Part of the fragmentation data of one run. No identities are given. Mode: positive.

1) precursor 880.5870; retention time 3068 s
# Intense, over 20%
184.0847	862.7311	821.6923	311.1877	820.5761	863.8604	846.7315	795.7177
# Moderate, 5 to 20%
695.7029	812.1547	768.7603	826.8250	731.7559	462.4519	283.1747	590.8775	697.6731	632.7758	845.7596	835.7715	606.2567	570.4685	740.6016	742.5138	848.7402	824.5516	644.7139	603.8478	247.1740	642.2933	437.4204	591.7473	677.5577	633.6276	520.5514	793.7028

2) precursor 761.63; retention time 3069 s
# Intense, over 20%
184.0108	576.5509	743.7374
# Moderate, 5 to 20%
744.6932	185.0719	703.6294	761.6254	577.5610	283.2267	620.5057	726.6685	725.6876	575.6028	621.7793	752.8477	637.6410	753.5903	702.8252	309.3301	579.6208	523.4223
# Faint, up to 5%
718.6207	679.4272	630.4589	390.1899	578.5899	606.8483	284.2918	742.4187	495.8135	649.8081	634.0434	743.1157	685.5875	657.6865	607.5775

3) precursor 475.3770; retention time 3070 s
# Intense, over 20%
419.2526	289.0564	303.1212	141.0810	317.1700	155.1255	457.4909	307.2079	99.1323	169.1282	113.0935	335.2738	321.2852
# Moderate, 5 to 20%
149.0002	363.2967	417.3873	391.3809	377.4292	458.4861	405.3682	431.5081
# Faint, up to 5%
349.3234	167.1479	233.2680	223.2305	191.2300	123.1631	456.8555	249.2374	399.4883	247.3013	429.4465	439.5387	275.2565	344.2476	163.1159

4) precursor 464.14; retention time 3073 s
# Intense, over 20%
343.0140	361.0244	431.0851	149.0442
# Moderate, 5 to 20%
341.0184	342.0165	359.0276	184.0728	360.0317	326.9847	281.8920	126.0890	284.2464	132.8618	345.0257	343.8811	305.9484
# Faint, up to 5%
141.1395	99.9996

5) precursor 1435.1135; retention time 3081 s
# Intense, over 20%
915.6591	732.6478	703.6417
# Moderate, 5 to 20%
746.6792	731.8275
# Faint, up to 5%
704.6427	730.7239	913.8605	916.6918	717.6934	706.6233	685.6281	733.6404	729.7451	886.7183	835.7722	889.8112	856.7314

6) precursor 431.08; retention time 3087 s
# Intense, over 20%
343.0147	361.0254	149.0446	342.0175
# Moderate, 5 to 20%
341.0171	360.0283	359.0277	151.0412	147.0653	326.9834	150.0433
# Faint, up to 5%
149.0621	167.0550	431.0857	225.0424	201.1270	227.0389	202.1303	324.9873	344.9942	325.9854	209.0287	148.0636	207.0317	169.0516

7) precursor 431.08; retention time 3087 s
# Intense, over 20%
343.0435
# Moderate, 5 to 20%
341.0541	342.0858	361.0396
# Faint, up to 5%
358.9669	343.9132	360.0481	413.3688

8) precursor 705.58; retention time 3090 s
# Intense, over 20%
184.0729	185.0764
# Moderate, 5 to 20%
186.0770
# Faint, up to 5%
124.9995

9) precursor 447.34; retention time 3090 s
# Intense, over 20%
149.0229	343.0146	361.0248
# Moderate, 5 to 20%
149.0443	342.0166	341.0171	359.0278	431.0879	151.0415	360.0265
# Faint, up to 5%
147.0655	167.0328	225.0445	149.0595	185.8400	283.0717	233.2003	109.8590	294.8170	178.2316	115.1549

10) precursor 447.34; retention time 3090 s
# Intense, over 20%
431.0602	289.1043	141.1364
# Moderate, 5 to 20%
307.1581	99.0810
# Faint, up to 5%
148.9901	343.1151	429.4738	83.1169

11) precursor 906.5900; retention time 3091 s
# Intense, over 20%
309.2456	888.9728	848.3849	871.8495	889.8098	310.2818	721.7092	628.7697	297.3104	746.6221	624.5999	720.6896	835.6858	830.7972	853.7253	741.7151	862.6946	613.8270	838.0983	845.5485	583.9738	750.5016	872.8951	713.0068	468.4186	308.2209	626.6196	342.3470	785.4238	821.0543	629.6785	546.5015	533.4581
# Moderate, 5 to 20%
818.6941	640.5969	607.7589

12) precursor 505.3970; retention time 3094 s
# Intense, over 20%
487.4593	488.4762
# Moderate, 5 to 20%
449.4146	475.5187	432.4904	270.2961	469.4526	459.4023
# Faint, up to 5%
447.4691	496.8855	267.2774	460.5186	389.3995	151.1270	448.7229	419.3910	365.3827	125.1242	193.2463	235.1807	183.1553	209.1796	430.4316	431.4191	446.4897	163.1485	252.1707	269.2308	187.2401	137.0843	429.3458	433.4142	317.3694	296.3640	377.3217	403.4443

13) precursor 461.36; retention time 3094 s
# Intense, over 20%
445.1282	303.1661	289.0377	155.1538	141.1315	307.2417	99.0779	195.1116
# Moderate, 5 to 20%
321.2245	148.9780	177.2302	443.3999	83.0910	113.1476	302.1473
# Faint, up to 5%
339.4058	166.8601	307.9329	404.7180	363.3857	429.3054	249.2828	173.0240	211.2704	403.4837	319.8911	425.3895	300.9310	219.0975	398.4164	289.9369	455.9350	137.1819	445.9703	179.2039	139.1641

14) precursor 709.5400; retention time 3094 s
# Intense, over 20%
184.0729	185.0765	186.0772
# Moderate, 5 to 20%
124.9994
# Faint, up to 5%
187.0807	127.0034	104.1068	98.9842

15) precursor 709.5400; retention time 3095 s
# Intense, over 20%
184.0608	185.0488	186.0760
# Faint, up to 5%
187.0878	653.4233	691.4686

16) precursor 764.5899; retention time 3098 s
# Intense, over 20%
623.5654	706.6323	579.6116
# Moderate, 5 to 20%
184.0759
# Faint, up to 5%
578.5815	577.6011	526.4742	746.6877	747.7150

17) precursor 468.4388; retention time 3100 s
# Intense, over 20%
368.3511	468.4398	311.2935
# Moderate, 5 to 20%
328.3201
# Faint, up to 5%
123.1165	102.0908	184.0730	412.3775	184.1691	394.3664	104.1067

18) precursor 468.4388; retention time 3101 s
# Intense, over 20%
368.3580
# Moderate, 5 to 20%
328.3200	311.3215	450.4097	412.3979
# Faint, up to 5%
369.3836	451.3931	184.1561	329.2545	449.4986

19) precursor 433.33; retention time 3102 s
# Intense, over 20%
275.1362	289.1076	141.1353	415.4587	127.1136	293.1481	307.1919	149.1189
# Moderate, 5 to 20%
375.3917	377.4057	345.1737	123.1514	416.4070	109.0863	363.2951	205.2227	191.1837
# Faint, up to 5%
320.9880	165.2105	125.0649	151.1566	343.1876	344.1060	181.0350	177.2035	139.1499	167.1717	373.4572	323.0093	247.2992	273.0681	291.2681	223.2619	333.4041	289.7119	267.3184

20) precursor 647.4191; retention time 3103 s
# Intense, over 20%
591.3583	535.2957	647.4205
# Moderate, 5 to 20%
479.2332
# Faint, up to 5%
423.1702

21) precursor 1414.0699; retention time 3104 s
# Intense, over 20%
707.5396	706.6931	708.4724
# Moderate, 5 to 20%
721.6296	720.6446	890.6689
# Faint, up to 5%
889.6577	1354.0599	722.6058	891.6659	1355.1189	792.6866

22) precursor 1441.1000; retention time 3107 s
# Intense, over 20%
733.6304	707.5859	734.5914	708.5826	706.6012	732.6519
# Moderate, 5 to 20%
747.6115	735.5845	721.6024	748.6125	709.5812	722.6036	1381.0627	746.5963	720.6090	916.6996	890.6530	917.6628
# Faint, up to 5%
891.6489	1382.0585	889.6260	915.6385	723.6395	749.7136	918.7747	892.6449

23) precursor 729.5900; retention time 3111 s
# Intense, over 20%
184.0661	670.4825
# Moderate, 5 to 20%
711.6084	669.5087
# Faint, up to 5%
546.4520	545.6014

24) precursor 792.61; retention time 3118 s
# Intense, over 20%
607.6028	734.5910
# Moderate, 5 to 20%
606.5817	605.5902	733.5660	651.5643	184.0791
# Faint, up to 5%
707.4612	775.6413	774.5773

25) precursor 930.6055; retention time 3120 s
# Intense, over 20%
912.6646	483.3858	484.3660	469.3376
# Moderate, 5 to 20%
894.8325	470.4042	637.5005	870.7862	913.7092	872.8942	227.2576	283.2484	832.5396	911.0001	309.2794	754.5258	745.6287	577.6088	904.9014	819.9453	871.7795	703.3914	498.4778	541.3015	297.1260	605.7484	739.6287	896.6751	816.3701	895.7554	780.7155	697.6925	630.5917	921.9146	667.6375
# Faint, up to 5%
670.7273

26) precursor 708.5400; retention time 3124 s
# Intense, over 20%
184.0730	185.0765
# Moderate, 5 to 20%
186.0773	124.9995
# Faint, up to 5%
98.9838

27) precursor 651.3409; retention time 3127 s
# Intense, over 20%
634.2052	295.2911	322.0411
# Moderate, 5 to 20%
595.4392	632.3846
# Faint, up to 5%
341.3033	371.0950	181.1980	591.7135	635.0244	137.1809	594.5250

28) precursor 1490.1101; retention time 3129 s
# Intense, over 20%
758.6302	732.5763
# Moderate, 5 to 20%
772.6512	746.6060	757.8616	733.5547	941.6814	1430.9966	915.6331
# Faint, up to 5%
759.5906	756.6407	734.5673	783.5922	747.6499	771.7872	843.6802	707.5906

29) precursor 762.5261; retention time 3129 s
# Intense, over 20%
184.0730	185.0765	186.0773
# Moderate, 5 to 20%
124.9996
# Faint, up to 5%
187.0811	127.0044

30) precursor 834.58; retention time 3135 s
# Intense, over 20%
184.0211	185.0145
# Moderate, 5 to 20%
649.6581	186.1315	309.3445
# Faint, up to 5%
227.2111	816.6725	747.6514	678.4006	788.6406	689.6500	648.6436	570.3351	569.4431	547.3008	563.2417	662.5146	550.4763	616.9412	633.2657	203.2618	647.5112

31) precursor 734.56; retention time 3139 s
# Intense, over 20%
184.0782	185.0848
# Moderate, 5 to 20%
186.0574

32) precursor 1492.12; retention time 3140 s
# Intense, over 20%
759.5938	733.5638	758.6193	760.5595	732.5829	734.5459
# Moderate, 5 to 20%
773.6198	747.5648	1433.0364	774.6138	772.5713	746.5835	748.5705	916.6312	942.6053
# Faint, up to 5%
943.6283	917.6284	757.9839	915.6328	941.5598	761.2443	1432.0735	1492.1127	844.8065	845.6581	818.6777

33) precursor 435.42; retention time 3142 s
# Intense, over 20%
417.4429
# Moderate, 5 to 20%
351.3398	309.2990	337.3108	295.2760	323.3348	399.4617	281.2781	365.3690	267.3087	379.3426	239.2612	253.2493	207.1866	165.1948	249.2747	291.3023	333.3758	225.2698	179.2134	151.1646	123.1495
# Faint, up to 5%
221.2562	137.1400	109.1115	305.3248	193.2344	197.1638	277.2703	211.2561	319.3487	111.1293	141.1200	205.1908	361.4170	231.1701

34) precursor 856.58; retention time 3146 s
# Intense, over 20%
184.0438
# Moderate, 5 to 20%
838.7901	797.6356	671.6761	308.1234	796.6663
# Faint, up to 5%
822.8531	776.4711	820.8660	468.3805	574.4454	570.5269	673.7053	546.5078	769.6039	771.7780	839.6756	568.5052	821.7813	602.3865	326.3810

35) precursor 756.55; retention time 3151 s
# Intense, over 20%
184.0904	696.5883	697.5645
# Moderate, 5 to 20%
572.5580
# Faint, up to 5%
695.6259	573.5587	738.8082

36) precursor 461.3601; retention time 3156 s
# Intense, over 20%
149.0229
# Faint, up to 5%
109.1008	167.0337	123.1166	95.0849	149.0592	111.1166	137.1323	163.1095	97.1008	177.1635	191.1805	121.1011	99.1158	373.4096	150.8333

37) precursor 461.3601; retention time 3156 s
# Intense, over 20%
289.1045	303.1939	155.1421	99.1108	307.2214	321.2063	443.4776
# Moderate, 5 to 20%
149.0374
# Faint, up to 5%
167.1505	302.0561	415.3940	287.2873	442.6502	444.4294	377.4218	405.3899	425.4858	293.2765	111.1194

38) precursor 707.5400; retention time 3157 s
# Intense, over 20%
354.4237	184.0822
# Moderate, 5 to 20%
185.0439	651.4419	661.5641
# Faint, up to 5%
186.0524	689.7390	355.0708

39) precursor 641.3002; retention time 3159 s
# Intense, over 20%
624.1804	267.2470	339.9507
# Faint, up to 5%
622.9921	622.1824

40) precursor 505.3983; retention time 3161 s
# Intense, over 20%
487.4943
# Moderate, 5 to 20%
449.3804	488.4316	447.5082	469.3496	459.5260	445.8997
# Faint, up to 5%
123.1630	463.3954	391.4544	475.5557	137.1230	125.1333	421.4132	193.1980	375.4449	179.0442	151.0156	326.2069	431.3362	497.0683	378.2897	279.1802	461.5085	253.1618	429.5057	333.3672	365.3182	265.1062	338.3141	207.2107	293.3397	311.0358	361.4390	181.1316	486.4615

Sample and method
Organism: Homo sapiens
Acquired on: LTQ Orbitrap Velos
Method: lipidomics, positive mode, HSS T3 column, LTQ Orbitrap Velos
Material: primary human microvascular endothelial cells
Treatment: icMERS-CoV infection
Extract: MPLEx chloroform phase (lipids)
Time: 12 h
Title: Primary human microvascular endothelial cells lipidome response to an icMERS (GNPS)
